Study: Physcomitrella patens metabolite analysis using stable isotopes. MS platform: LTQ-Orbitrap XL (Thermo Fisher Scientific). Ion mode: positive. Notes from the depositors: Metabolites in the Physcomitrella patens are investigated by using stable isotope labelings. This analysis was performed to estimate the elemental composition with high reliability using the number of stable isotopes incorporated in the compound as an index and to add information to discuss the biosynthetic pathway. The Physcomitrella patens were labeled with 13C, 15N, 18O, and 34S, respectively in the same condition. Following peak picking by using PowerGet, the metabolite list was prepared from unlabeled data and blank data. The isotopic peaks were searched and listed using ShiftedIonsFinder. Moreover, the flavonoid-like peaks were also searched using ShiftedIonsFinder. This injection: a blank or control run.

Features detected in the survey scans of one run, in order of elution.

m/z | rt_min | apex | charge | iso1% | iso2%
468.280 | 56.63 | 1.4e4 | - | - | -
759.276 | 56.63 | 1.4e4 | - | - | -
104.254 | 56.63 | 1.2e4 | - | - | -
929.225 | 56.63 | 1.1e4 | - | - | -
781.188 | 56.63 | 1.0e4 | 1 | 66 | -
1003.244 | 56.63 | 9.2e3 | - | - | -
1325.590 | 56.63 | 8.8e3 | 1 | 101 | -
542.317 | 56.63 | 7.7e3 | - | - | -
562.504 | 56.63 | 7.5e3 | - | - | -
458.420 | 56.63 | 7.3e3 | - | - | -
559.506 | 56.63 | 6.4e3 | - | - | -
649.464 | 56.63 | 5.3e3 | - | - | -
1237.360 | 56.68 | 1.8e4 | 1 | 56 | -
710.491 | 56.68 | 1.8e4 | - | - | -
802.567 | 56.68 | 1.6e4 | - | - | -
797.161 | 56.68 | 1.5e4 | - | - | -
606.530 | 56.68 | 1.4e4 | - | - | -
198.109 | 56.68 | 1.1e4 | - | - | -
484.275 | 56.68 | 1.0e4 | - | - | -
723.143 | 56.68 | 8.6e3 | - | - | -
428.249 | 56.68 | 8.4e3 | - | - | -
1308.380 | 56.68 | 8.3e3 | 1 | 117 | -
737.481 | 56.68 | 8.1e3 | - | - | -
404.228 | 56.68 | 7.8e3 | - | - | -
1311.380 | 56.68 | 7.8e3 | - | - | -
816.583 | 56.72 | 1.9e4 | 1 | 38 | -
696.475 | 56.72 | 1.9e4 | - | - | -
971.706 | 56.72 | 1.7e4 | - | - | -
354.337 | 56.72 | 1.5e4 | - | - | -
880.476 | 56.72 | 1.5e4 | 1 | 60 | -
502.839 | 56.72 | 1.2e4 | - | - | -
510.488 | 56.72 | 1.1e4 | - | - | -
1021.216 | 56.72 | 1.0e4 | - | - | -
846.310 | 56.72 | 9.9e3 | - | - | -
378.248 | 56.72 | 9.8e3 | - | - | -
947.197 | 56.72 | 8.8e3 | - | - | -
228.196 | 56.77 | 1.4e4 | - | - | -
160.949 | 56.84 | 1.6e4 | - | - | -
